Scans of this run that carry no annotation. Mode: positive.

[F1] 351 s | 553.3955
m/z|norm. int.
263.2019|57
313.1846|999
314.1871|176
315.1827|57
553.3911|356

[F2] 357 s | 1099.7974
m/z|norm. int.
263.2003|52
313.1828|999
314.1879|132
315.1824|40
553.3915|926
554.3945|283
555.3942|101
569.3871|91
570.3923|32

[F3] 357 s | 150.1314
m/z|norm. int.
120.0820|16
134.0984|91
135.1056|405
136.1087|70
150.1299|999

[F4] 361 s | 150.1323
m/z|norm. int.
120.0816|19
134.0983|103
135.1060|451
136.1086|63
150.1305|999

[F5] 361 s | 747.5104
m/z|norm. int.
205.0866|101
233.0845|84
251.0963|396
252.0965|75
269.1048|292
403.2087|86
460.2675|80
463.2347|99
515.3339|128
572.3917|71
575.3592|197
576.3647|107
627.4590|87
635.3789|111
636.3758|59
684.5197|110
685.5215|105
687.4836|329
688.4954|178
744.5446|369
745.5503|202
747.5071|999

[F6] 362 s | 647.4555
m/z|norm. int.
150.1299|37
193.0468|38
213.0800|68
304.1530|27
363.1778|38
391.2776|67
392.2761|50
423.1971|191
424.2087|29
475.3039|46
477.3200|98
478.3314|28
535.3247|335
536.3311|85
537.3358|72
587.4283|59
588.4259|44
589.4398|122
590.4461|49
591.3806|32
645.4733|27
647.4499|999

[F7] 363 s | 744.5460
m/z|norm. int.
205.0901|126
212.1208|191
233.0876|157
251.0945|333
269.1063|447
305.1797|100
308.1534|177
403.2122|123
460.2689|187
515.3350|170
572.3919|245
573.3944|117
575.3567|235
627.4608|102
632.4158|107
635.3805|173
684.5181|320
685.5228|141
687.4854|454
688.4857|92
742.5248|163
744.5415|999

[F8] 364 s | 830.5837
m/z|norm. int.
150.1299|463
268.1242|115
277.1106|199
295.1199|146
314.1484|113
334.1709|186
352.1782|106
477.3171|195
486.2758|235
546.3269|109
648.4536|113
656.4167|133
658.4338|129
708.5079|124
710.5439|131
759.5794|142
768.5393|168
769.5446|113
770.5555|270
771.5669|171
828.5708|368
830.5920|999

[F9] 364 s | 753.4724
m/z|norm. int.
150.1232|22
212.1220|23
253.1282|16
269.1063|25
270.0921|31
271.1038|13
313.1773|15
402.7306|16
457.2100|15
501.2929|12
514.2551|18
517.3387|19
585.2789|24
586.3062|14
637.3713|12
638.3950|20
690.4968|14
708.3066|21
749.5402|24
750.5221|41
751.5438|20
753.4695|999

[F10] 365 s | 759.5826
m/z|norm. int.
212.1262|24
226.2212|18
311.0828|20
313.1764|33
405.1880|30
423.2006|56
424.2118|27
497.2789|18
517.3206|33
535.3271|159
536.3325|68
537.3561|26
647.4520|294
648.4518|184
649.4518|38
702.5334|19
728.5182|24
754.4846|24
755.4868|36
756.4842|55
757.5539|33
759.5781|999

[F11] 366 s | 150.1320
m/z|norm. int.
120.0818|22
134.0979|87
135.1064|467
136.1080|47
150.1306|999

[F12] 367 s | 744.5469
m/z|norm. int.
205.0946|80
212.1207|80
245.1344|46
251.0959|340
269.1028|111
306.1478|42
308.1522|100
460.2643|113
463.2339|64
520.2946|92
570.3779|43
572.3895|200
573.4005|54
575.3618|45
632.4127|171
633.4147|66
635.3787|95
684.5253|162
685.5170|114
687.4886|112
742.5297|142
744.5422|999

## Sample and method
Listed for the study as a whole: unidentified soil organisms, unidentified plant colonizing microorganisms
Acquired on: micrOTOF-Q II
Preparation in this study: Swabs soaked in ethyl acetate used to sample plant surfaces and soil; extracts analysed by LC-MS on a micrOTOF-Q II.
This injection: extract: ethyl acetate; material: soil swab
Project: Tomato Plant 3D Swabs with controls
